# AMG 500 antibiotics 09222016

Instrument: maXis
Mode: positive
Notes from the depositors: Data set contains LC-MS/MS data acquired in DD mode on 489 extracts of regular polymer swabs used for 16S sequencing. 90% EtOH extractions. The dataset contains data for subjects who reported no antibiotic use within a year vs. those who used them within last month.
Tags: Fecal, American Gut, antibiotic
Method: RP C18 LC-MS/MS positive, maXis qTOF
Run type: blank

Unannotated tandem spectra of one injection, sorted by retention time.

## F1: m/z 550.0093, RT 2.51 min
[133.9713,999]|[115.9605,996]|[247.9315,764]|[151.9802,536]|[537.9923,453]|[526.9893,450]|[536.9987,440]|[131.9724,288]|[245.9349,281]|[117.9617,268]|[527.9977,268]|[470.9860,235]|[228.9107,232]|[537.4982,232]|[95.0102,225]|[454.9322,218]|[95.0582,215]|[453.9417,208]

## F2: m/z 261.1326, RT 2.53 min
[261.1316,999]|[259.1181,78]|[198.1987,71]|[176.9834,58]|[224.9054,58]|[233.1357,58]|[237.1505,55]|[142.1608,54]|[197.9801,52]|[233.0639,49]|[220.0128,48]|[245.0400,48]|[155.9260,46]|[156.9707,46]|[178.9433,44]|[196.9490,44]|[237.0695,44]|[82.0647,42]

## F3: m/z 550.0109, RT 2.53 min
[133.9708,999]|[526.9948,468]|[151.9811,302]|[116.9627,300]|[480.9973,261]|[115.9624,210]|[113.9655,207]|[538.5090,204]|[131.9745,201]|[183.9509,201]|[528.5098,201]|[529.0038,193]|[299.9263,188]|[230.9303,185]|[536.9894,177]|[156.9921,171]|[246.9216,155]|[453.9476,150]

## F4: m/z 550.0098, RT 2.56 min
[133.9703,999]|[151.9790,779]|[537.0012,693]|[115.9621,644]|[527.4991,618]|[212.9140,569]|[526.9948,516]|[117.9597,510]|[507.2201,451]|[175.9892,414]|[480.9913,408]|[131.9743,360]|[537.9982,354]|[538.4955,328]|[185.9463,311]|[321.9308,311]|[246.9211,295]|[245.9341,290]

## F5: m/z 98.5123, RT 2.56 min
[96.0101,999]|[87.0045,416]|[95.0126,132]|[97.0111,123]

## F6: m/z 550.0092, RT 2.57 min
[133.9701,999]|[151.9797,946]|[526.9951,853]|[527.4896,427]|[247.9357,382]|[538.4933,284]|[538.0024,273]|[115.9588,268]|[431.5027,265]|[131.9744,241]|[536.9995,209]|[454.9272,162]|[496.4747,159]|[95.0114,156]|[119.9597,148]|[250.9154,146]|[424.9891,138]|[245.9473,132]

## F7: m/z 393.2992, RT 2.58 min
[393.3006,999]|[149.0279,517]|[347.1957,359]|[345.1962,281]|[150.0294,228]|[199.1730,213]|[391.1970,202]|[367.1658,180]|[391.2722,180]|[358.7311,172]|[389.2327,172]|[365.1960,168]|[197.0622,161]|[316.0696,161]|[327.8886,161]|[227.1806,153]|[165.0005,146]|[345.0023,142]

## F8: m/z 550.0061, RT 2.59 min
[133.9712,999]|[526.9938,554]|[115.9610,337]|[151.9813,266]|[527.4960,256]|[527.9874,234]|[538.0000,202]|[537.0029,180]|[131.9754,174]|[528.9850,143]|[471.9915,140]|[225.9802,131]|[525.9894,128]|[481.0208,121]|[246.9247,118]|[117.9631,116]|[440.4758,103]|[470.9756,103]

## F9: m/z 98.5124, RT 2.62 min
[96.0096,999]|[87.0039,846]|[86.0065,171]|[95.0121,104]|[97.0108,104]|[90.9493,90]|[90.9972,50]|[89.9398,36]

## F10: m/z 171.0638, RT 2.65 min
[171.0643,999]|[131.9746,218]|[127.0565,184]|[148.0175,162]|[134.0445,132]|[120.9586,126]|[168.9591,120]|[113.0972,113]|[78.9975,107]|[107.0858,98]|[155.9806,98]|[116.9752,92]|[117.0071,89]|[146.9723,80]|[148.9532,80]|[165.9489,80]|[143.1086,74]|[146.9970,70]

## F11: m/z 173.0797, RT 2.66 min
[173.0787,999]|[149.9416,373]|[131.9303,246]|[167.9543,158]|[167.9742,134]|[153.9547,115]|[131.9746,93]|[108.9155,90]|[140.9570,88]|[90.9035,85]|[132.0114,81]|[155.9730,81]|[84.9587,73]|[149.9637,70]|[149.9827,70]|[126.9248,68]|[151.9422,68]|[155.1456,68]

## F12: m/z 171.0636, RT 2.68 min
[171.0641,999]|[88.9538,146]|[160.9773,88]|[162.0093,86]|[117.0080,83]|[153.1184,83]|[89.9642,81]|[165.9511,81]|[132.9259,78]|[149.9745,73]|[147.9448,71]|[168.9505,71]|[131.9736,68]|[135.9779,66]|[151.9523,66]|[167.9509,66]|[153.0700,61]|[166.9929,61]

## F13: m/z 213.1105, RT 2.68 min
[213.1107,999]|[195.1274,255]|[145.0396,201]|[166.9438,192]|[195.0035,188]|[112.1198,171]|[183.0874,159]|[102.9455,150]|[165.9979,150]|[200.9219,150]|[111.0437,146]|[149.9438,146]|[181.0748,146]|[166.9650,142]|[177.0518,142]|[111.0784,138]|[135.1177,138]|[188.9218,138]

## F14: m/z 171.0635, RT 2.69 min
[171.0633,999]|[124.0840,124]|[149.9845,105]|[150.0511,103]|[168.9612,100]|[109.9576,78]|[167.9483,76]|[93.0715,70]|[131.9289,67]|[151.9453,57]|[165.0029,51]

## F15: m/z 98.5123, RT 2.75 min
[96.0093,999]|[87.0041,602]|[95.0123,77]|[86.0085,63]|[90.9471,32]

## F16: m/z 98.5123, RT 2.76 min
[96.0096,999]|[87.0043,640]|[95.0124,103]

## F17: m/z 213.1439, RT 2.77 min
[213.1414,999]|[129.0477,212]|[145.0439,169]|[131.0264,96]|[195.1308,76]|[113.0171,60]|[127.0310,58]|[168.9826,39]|[116.0085,32]|[167.9984,29]|[179.1003,29]|[130.0477,28]|[206.9551,26]|[149.9372,24]|[144.0136,23]|[107.0942,22]|[189.9913,22]|[121.9692,21]

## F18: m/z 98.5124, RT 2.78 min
[96.0096,999]|[87.0041,621]|[97.0112,41]|[90.9482,37]

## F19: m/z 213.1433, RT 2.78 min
[213.1427,999]|[129.0483,252]|[145.0470,136]|[195.1316,94]|[179.1008,38]|[149.9442,35]|[131.9317,30]|[131.0268,26]|[156.9719,25]|[130.0460,23]|[150.9715,23]|[111.0378,21]|[147.1190,21]|[190.9685,20]|[89.0578,19]|[130.9807,19]|[90.9032,18]|[162.0078,17]

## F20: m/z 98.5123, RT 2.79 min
[96.0096,999]|[87.0042,698]|[95.0119,59]|[97.0086,44]|[88.0054,33]

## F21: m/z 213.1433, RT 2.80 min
[213.1432,999]|[129.0482,390]|[145.0434,189]|[195.1342,116]|[113.0157,69]|[197.1140,60]|[149.9433,55]|[130.0513,49]|[179.1024,44]|[194.1255,34]|[173.0717,33]|[110.1115,32]|[135.9778,29]|[160.9133,29]|[203.9977,28]|[172.9956,27]|[146.0575,24]|[131.0540,22]

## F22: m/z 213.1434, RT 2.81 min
[213.1427,999]|[129.0476,243]|[195.1339,155]|[145.0437,141]|[131.0283,94]|[196.1318,44]|[167.9502,43]|[149.9431,37]|[179.1060,32]|[131.9319,26]|[143.9956,26]|[113.0172,26]|[84.9602,25]|[197.1144,21]|[114.0220,18]|[135.1148,18]|[128.0311,17]|[160.0491,17]

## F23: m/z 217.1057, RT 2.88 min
[217.1062,999]|[151.9413,100]|[192.9923,75]|[169.9612,68]|[194.9887,68]|[164.1527,57]|[215.0883,54]|[97.1039,50]|[202.9652,44]|[205.0384,44]|[144.0679,42]|[176.0559,42]|[193.0499,38]|[168.9226,37]|[198.1481,37]|[116.9701,36]|[163.1495,35]|[198.1846,34]

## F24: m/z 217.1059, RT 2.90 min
[217.1050,999]|[113.9626,103]|[151.9403,69]|[199.1163,62]|[207.9756,62]|[142.9507,58]|[206.0188,55]|[114.0947,50]|[205.0798,50]|[166.9474,47]|[202.8715,47]|[202.9687,47]|[97.9900,46]|[153.9335,46]|[155.9741,46]|[174.9495,43]|[201.9724,42]|[81.0705,40]

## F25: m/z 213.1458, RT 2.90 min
[213.1427,999]|[129.0515,346]|[145.0503,118]|[136.1253,113]|[167.0131,108]|[194.1117,99]|[168.9451,97]|[199.9641,95]|[134.9668,93]|[169.9531,93]|[167.9971,90]|[177.9658,84]|[191.9964,81]|[113.9643,77]|[121.0574,77]|[95.0840,75]|[112.0364,75]|[151.0734,70]

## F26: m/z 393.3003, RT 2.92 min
[393.2964,999]|[149.0246,442]|[365.2009,151]|[159.0099,77]|[205.0797,74]|[346.0136,74]|[171.0999,71]|[225.0265,71]|[150.0266,70]|[175.0010,64]|[347.1897,62]|[345.1873,59]|[243.9922,57]|[151.0225,55]|[233.0972,55]|[155.0371,54]|[202.9974,54]|[352.7646,54]

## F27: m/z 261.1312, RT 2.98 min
[228.0632,999]|[259.0892,823]|[175.9856,783]|[166.9496,764]|[202.9726,725]|[184.9635,685]|[250.0796,666]|[202.0507,646]|[193.9757,627]|[257.9886,548]|[114.9518,529]|[136.9552,529]|[251.9170,529]|[137.0084,509]|[259.2018,509]|[196.9557,490]|[214.9888,490]|[236.8789,431]

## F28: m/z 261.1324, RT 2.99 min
[261.1300,999]|[137.9750,152]|[187.1092,119]|[241.2447,117]|[184.9590,114]|[214.9291,106]|[131.9745,100]|[246.9387,95]|[111.0789,90]|[178.9419,87]|[222.9291,87]|[259.1182,87]|[190.9979,71]|[257.0280,68]|[225.9764,57]|[244.2111,57]|[211.8895,54]|[113.9628,49]

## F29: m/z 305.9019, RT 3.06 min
[282.8779,999]|[281.0563,955]|[178.9478,910]|[172.0293,632]|[214.8979,632]|[175.0435,617]|[290.9209,573]|[155.0019,558]|[196.9579,558]|[268.8948,543]|[294.9038,543]|[109.0671,514]|[163.1495,500]|[213.8935,485]|[273.9778,485]|[132.9363,455]|[278.8925,455]|[302.0067,455]

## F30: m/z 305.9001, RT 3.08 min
[196.9570,999]|[236.8828,569]|[280.8848,516]|[282.8858,483]|[247.0692,462]|[131.9736,451]|[147.0404,451]|[225.0389,440]|[85.0995,430]|[198.9009,430]|[276.8966,430]|[84.9603,408]|[200.8731,398]|[245.0750,398]|[241.0527,387]|[186.9333,376]|[201.8718,376]|[151.9815,354]

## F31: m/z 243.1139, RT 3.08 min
[183.0826,999]|[168.0595,396]|[226.1813,141]|[210.0437,130]|[139.9910,122]|[232.0426,113]|[109.1012,111]|[172.9899,111]|[206.8488,111]|[174.0515,108]|[181.1651,108]|[156.1173,102]|[184.0838,102]|[187.0295,102]|[222.0297,80]|[90.9471,77]|[177.9685,75]|[184.1236,72]

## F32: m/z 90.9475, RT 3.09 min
[87.0045,999]|[90.9449,787]|[76.8971,350]|[88.1250,292]

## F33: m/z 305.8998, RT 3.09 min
[196.9594,999]|[281.0511,734]|[125.0976,407]|[205.8576,354]|[254.8842,345]|[280.8904,345]|[227.0374,318]|[260.1194,309]|[190.8826,301]|[215.9015,301]|[244.8921,301]|[171.0634,292]|[234.1479,292]|[277.0707,292]|[281.9980,292]|[133.9610,283]|[235.0639,283]|[269.2259,283]

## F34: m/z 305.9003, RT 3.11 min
[282.8847,999]|[253.8797,696]|[269.8814,674]|[120.0821,584]|[226.8983,584]|[235.9655,573]|[205.1142,539]|[304.1693,539]|[281.0469,527]|[195.0148,460]|[143.9712,449]|[183.0819,449]|[227.0991,449]|[237.8868,438]|[285.8802,426]|[179.0791,415]|[151.9674,404]|[228.0132,404]

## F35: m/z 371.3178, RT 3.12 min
[129.0533,999]|[147.0668,635]|[111.0430,469]|[101.0592,237]|[254.8819,204]|[149.1354,191]|[369.1843,157]|[130.0583,148]|[228.1178,148]|[285.2920,148]|[307.1165,139]|[143.9817,130]|[347.8293,130]|[121.1015,126]|[241.0706,126]|[308.9576,126]|[206.9431,123]|[265.0243,123]

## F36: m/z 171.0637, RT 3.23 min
[171.0605,999]|[125.0394,225]|[141.0473,209]|[165.0185,197]|[108.9561,190]|[149.9472,186]|[148.9777,174]|[114.9501,170]|[154.0017,162]|[131.9783,142]|[167.9545,142]|[156.9772,126]|[157.9984,126]|[130.0047,118]|[144.9785,118]|[142.9709,115]|[151.9197,111]|[153.9558,107]

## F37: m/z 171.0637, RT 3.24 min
[171.0631,999]|[132.0399,579]|[131.9773,232]|[90.9052,198]|[148.0221,179]|[145.0462,174]|[159.9685,169]|[151.0265,164]|[144.9996,159]|[148.9740,159]|[85.0652,150]|[147.0244,150]|[131.9290,145]|[130.1569,125]|[167.9520,116]|[102.9469,111]|[108.9568,106]|[150.0117,101]

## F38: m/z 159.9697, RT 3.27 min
[131.9756,999]|[159.9706,662]|[135.9462,322]|[113.9620,297]|[115.9811,245]|[146.9586,233]|[118.9417,218]|[97.9705,208]|[90.9461,187]|[136.9541,181]|[153.9547,175]|[112.9593,141]|[156.9822,132]|[91.0359,107]|[135.9837,107]|[74.9350,98]|[128.9500,98]|[116.9724,92]

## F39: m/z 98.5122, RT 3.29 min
[96.0094,999]|[87.0040,454]|[95.0118,84]|[86.0056,57]|[97.0087,32]

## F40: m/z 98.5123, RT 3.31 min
[96.0095,999]|[87.0049,651]|[95.0115,115]|[86.0060,60]

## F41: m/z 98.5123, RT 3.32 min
[96.0096,999]|[87.0044,525]|[95.0115,94]|[86.0080,38]|[77.9981,36]|[90.9476,30]

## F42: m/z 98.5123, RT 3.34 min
[96.0093,999]|[87.0040,676]|[86.0067,70]|[95.0115,49]|[90.9493,37]|[77.9999,30]

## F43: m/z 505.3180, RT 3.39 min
[337.1305,999]|[338.1324,133]|[505.3171,118]|[339.1279,57]|[287.1453,30]

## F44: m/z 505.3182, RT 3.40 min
[337.1306,999]|[338.1336,119]|[505.3189,113]|[339.1275,40]

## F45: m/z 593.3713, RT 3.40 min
[425.1829,999]|[593.3740,176]|[426.1869,169]|[427.1805,45]

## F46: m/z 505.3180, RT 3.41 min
[337.1292,999]|[505.3180,149]|[338.1327,148]|[339.1312,43]|[127.0364,33]

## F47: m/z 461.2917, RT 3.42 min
[293.1043,999]|[461.2923,109]|[294.1075,108]|[295.0965,43]|[292.1019,36]

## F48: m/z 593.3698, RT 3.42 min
[425.1823,999]|[593.3677,224]|[426.1844,184]|[424.1707,42]|[427.1811,41]

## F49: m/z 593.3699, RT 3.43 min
[425.1820,999]|[593.3712,325]|[426.1875,162]|[427.1842,74]|[424.1767,57]|[375.2062,30]

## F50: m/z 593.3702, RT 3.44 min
[425.1819,999]|[593.3720,305]|[426.1881,198]|[427.1801,57]

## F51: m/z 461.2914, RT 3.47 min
[293.1033,999]|[461.2963,149]|[294.1018,100]|[295.0996,62]|[292.0973,35]

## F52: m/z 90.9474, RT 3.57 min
[87.0055,999]|[90.9454,999]|[88.0041,734]|[84.9430,367]|[81.9361,245]

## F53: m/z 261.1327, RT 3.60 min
[261.1341,999]|[259.1124,115]|[254.8848,71]|[214.9306,65]|[216.8742,63]|[120.9577,59]|[236.9106,59]|[244.0888,57]|[133.1013,55]|[220.8831,53]|[253.9095,53]|[255.9274,53]|[259.1821,52]|[248.0491,46]|[237.9491,38]

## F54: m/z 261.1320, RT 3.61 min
[261.1340,999]|[214.9324,150]|[202.9556,107]|[227.0082,95]|[259.1214,91]|[241.2670,84]|[188.9536,82]|[233.0678,78]|[213.9457,76]|[225.9266,76]|[241.1272,74]|[177.9585,70]|[230.8718,70]|[245.0460,70]|[206.8880,68]|[255.9185,66]|[147.0722,64]|[198.0223,64]

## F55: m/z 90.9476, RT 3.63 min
[87.0039,999]|[88.0039,686]|[90.9462,572]|[89.0033,320]

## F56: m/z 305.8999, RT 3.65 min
[282.8817,999]|[253.8806,913]|[163.1554,827]|[197.9594,810]|[304.1411,775]|[84.9593,758]|[290.0175,706]|[107.0689,689]|[118.0793,689]|[226.8874,672]|[149.1312,654]|[249.1022,654]|[78.0077,620]|[282.0537,620]|[168.9694,603]|[227.8995,603]|[230.8844,603]|[288.2019,603]

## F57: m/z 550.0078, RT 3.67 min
[133.9698,999]|[526.9911,480]|[115.9590,441]|[471.0010,386]|[381.1561,347]|[538.4880,347]|[247.9333,298]|[131.9788,240]|[547.2806,208]|[547.3586,195]|[379.1443,188]|[169.1035,182]|[95.0089,175]|[306.0251,172]|[74.9342,169]|[527.7033,169]|[471.7172,165]|[547.3165,165]

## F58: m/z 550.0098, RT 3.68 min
[133.9705,999]|[526.9912,542]|[151.9824,510]|[381.1525,500]|[131.9754,492]|[93.0712,443]|[95.0091,390]|[115.9611,315]|[247.9308,266]|[527.4988,259]|[528.9955,241]|[547.3588,234]|[232.9195,213]|[379.1346,181]|[537.5244,177]|[177.1177,174]|[184.9536,174]|[233.0852,174]

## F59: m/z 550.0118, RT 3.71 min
[133.9712,999]|[381.1534,799]|[115.9604,549]|[526.9885,519]|[536.9921,511]|[379.1389,503]|[247.9378,419]|[151.9779,353]|[545.9548,323]|[248.9201,292]|[246.9300,238]|[380.1549,238]|[321.9227,234]|[480.9810,234]|[527.9870,211]|[544.0011,204]|[308.2464,200]|[547.2667,200]

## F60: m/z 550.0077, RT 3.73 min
[133.9695,999]|[526.9920,534]|[151.9804,421]|[379.1458,343]|[115.9623,311]|[247.9373,275]|[119.0863,165]|[321.9328,160]|[527.4958,157]|[547.3451,152]|[548.3447,146]|[246.9250,139]|[459.4822,139]|[537.0052,128]|[545.9473,125]|[441.9880,123]|[538.5273,120]|[199.1464,112]
